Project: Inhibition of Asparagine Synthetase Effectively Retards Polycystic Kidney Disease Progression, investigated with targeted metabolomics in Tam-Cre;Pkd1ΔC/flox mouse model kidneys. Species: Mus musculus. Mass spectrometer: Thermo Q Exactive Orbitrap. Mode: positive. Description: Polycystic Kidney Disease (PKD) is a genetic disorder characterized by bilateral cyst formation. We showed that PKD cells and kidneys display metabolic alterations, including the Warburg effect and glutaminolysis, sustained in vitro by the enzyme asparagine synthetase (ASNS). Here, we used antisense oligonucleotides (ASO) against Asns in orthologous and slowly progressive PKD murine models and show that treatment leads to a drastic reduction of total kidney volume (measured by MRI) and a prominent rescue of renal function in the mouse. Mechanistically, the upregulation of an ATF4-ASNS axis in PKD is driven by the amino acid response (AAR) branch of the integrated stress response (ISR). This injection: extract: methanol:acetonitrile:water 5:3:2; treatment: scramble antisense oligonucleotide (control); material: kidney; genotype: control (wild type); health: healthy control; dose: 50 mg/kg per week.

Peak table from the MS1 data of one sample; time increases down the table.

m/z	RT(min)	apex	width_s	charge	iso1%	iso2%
598.886	3.40	7.3e4	3	2	73	-
180.124	3.41	1.1e5	10	-	-	-
128.118	3.41	1.8e6	7	-	-	-
153.113	3.41	7.8e5	19	-	-	-
151.098	3.41	4.3e5	5	-	-	-
131.082	3.41	4.2e5	9	-	-	-
155.129	3.41	3.2e5	19	-	-	-
110.522	3.41	8.7e4	1	-	-	-
229.120	3.41	7.2e4	8	-	-	-
541.121	3.42	1.6e5	7	-	-	-
788.614	3.42	1.4e5	7	-	-	-
208.156	3.42	8.6e4	6	-	-	-
576.873	3.42	7.9e4	2	2	88	-
574.395	3.42	1.3e5	3	2	77	-
557.095	3.44	9.5e4	7	-	-	-
175.098	3.44	2.3e5	3	-	-	-
476.275	3.44	9.4e4	9	-	-	-
163.098	3.45	1.1e6	5	1	10	-
149.082	3.45	4.0e5	13	-	-	-
161.082	3.45	3.8e5	10	-	-	-
167.093	3.45	2.7e5	21	-	-	-
120.056	3.45	1.6e5	18	-	-	-
793.529	3.45	7.9e4	7	-	-	-
178.134	3.45	7.9e4	23	-	-	-
125.084	3.45	7.0e4	4	-	-	-
113.107	3.45	3.9e5	9	1	5	-
138.103	3.45	3.5e5	15	1	8	-
167.129	3.45	3.4e5	22	1	9	-
125.071	3.45	2.4e5	5	-	-	-
125.107	3.45	2.3e5	11	-	-	-
139.123	3.45	8.5e4	3	-	-	-
139.098	3.45	7.7e4	7	-	-	-
126.103	3.46	1.2e6	5	-	-	-
111.092	3.46	1.0e6	15	1	7	-
454.293	3.46	4.7e5	8	1	21	-
114.103	3.46	1.4e5	9	-	-	-
154.134	3.46	1.2e5	20	-	-	-
552.382	3.46	1.1e5	3	2	95	-
142.134	3.46	9.1e4	5	-	-	-
110.522	3.46	8.1e4	2	-	-	-
87.092	3.46	1.9e6	7	-	-	-
107.061	3.46	3.5e5	13	-	-	-
160.074	3.46	1.8e5	11	-	-	-
135.079	3.46	1.6e5	3	-	-	-
152.082	3.46	1.2e5	11	-	-	-
84.056	3.46	8.4e4	11	-	-	-
123.055	3.46	7.0e4	3	-	-	-
191.129	3.46	6.5e4	22	-	-	-
97.076	3.47	1.3e6	15	1	5	-
112.087	3.47	7.9e5	15	-	-	-
101.035	3.47	6.3e5	11	-	-	-
70.065	3.47	4.7e5	3	-	-	-
136.087	3.47	4.0e5	13	1	9	-
151.098	3.47	4.0e5	11	-	-	-
177.113	3.47	2.4e5	13	-	-	-
152.118	3.47	1.7e5	19	-	-	-
169.145	3.47	1.7e5	10	-	-	-
150.103	3.47	1.6e5	11	-	-	-
72.044	3.47	1.4e5	16	-	-	-
108.056	3.47	1.1e5	3	-	-	-
170.092	3.47	1.1e5	8	-	-	-
204.124	3.47	9.5e4	11	-	-	-
128.082	3.47	7.7e4	13	-	-	-
554.859	3.47	7.6e4	3	2	70	-
126.103	3.47	1.0e6	2	-	-	-
72.081	3.47	2.6e5	7	-	-	-
140.118	3.47	2.2e5	9	-	-	-
109.076	3.47	2.0e5	15	-	-	-
154.097	3.47	1.2e5	20	-	-	-
119.082	3.47	8.6e4	3	-	-	-
134.071	3.47	8.3e4	9	-	-	-
110.020	3.49	1.2e6	10	-	-	-
144.982	3.49	7.8e5	12	-	-	-
110.522	3.49	1.2e5	2	-	-	-
310.310	3.49	9.4e4	3	-	-	-
111.020	3.49	5.2e5	16	-	-	-
680.480	3.49	2.8e5	11	-	-	-
706.496	3.49	1.3e5	5	1	53	-
664.457	3.49	9.6e4	12	1	31	-
188.093	3.50	1.3e5	4	-	-	-
430.381	3.50	1.3e5	7	1	34	-
176.093	3.50	1.1e5	12	-	-	-
532.846	3.50	7.6e4	2	-	-	-
123.079	3.50	1.4e6	2	-	-	-
96.068	3.50	3.7e5	1	-	-	-
82.053	3.50	2.5e5	9	-	-	-
102.055	3.50	1.0e5	14	-	-	-
68.049	3.50	9.4e4	8	-	-	-
681.484	3.51	1.3e5	10	1	30	-
685.436	3.51	3.5e5	10	-	-	-
663.454	3.51	2.0e5	10	-	-	-
708.512	3.51	1.2e5	14	-	-	-
742.496	3.51	6.7e4	6	-	-	-
140.082	3.52	1.6e6	2	-	-	-
163.098	3.52	1.0e6	5	-	-	-
122.071	3.52	6.2e5	9	1	8	-
179.093	3.52	5.9e5	16	-	-	-
98.071	3.52	3.8e5	13	-	-	-
166.097	3.52	3.6e5	49	1	9	-
148.087	3.52	1.8e5	13	-	-	-
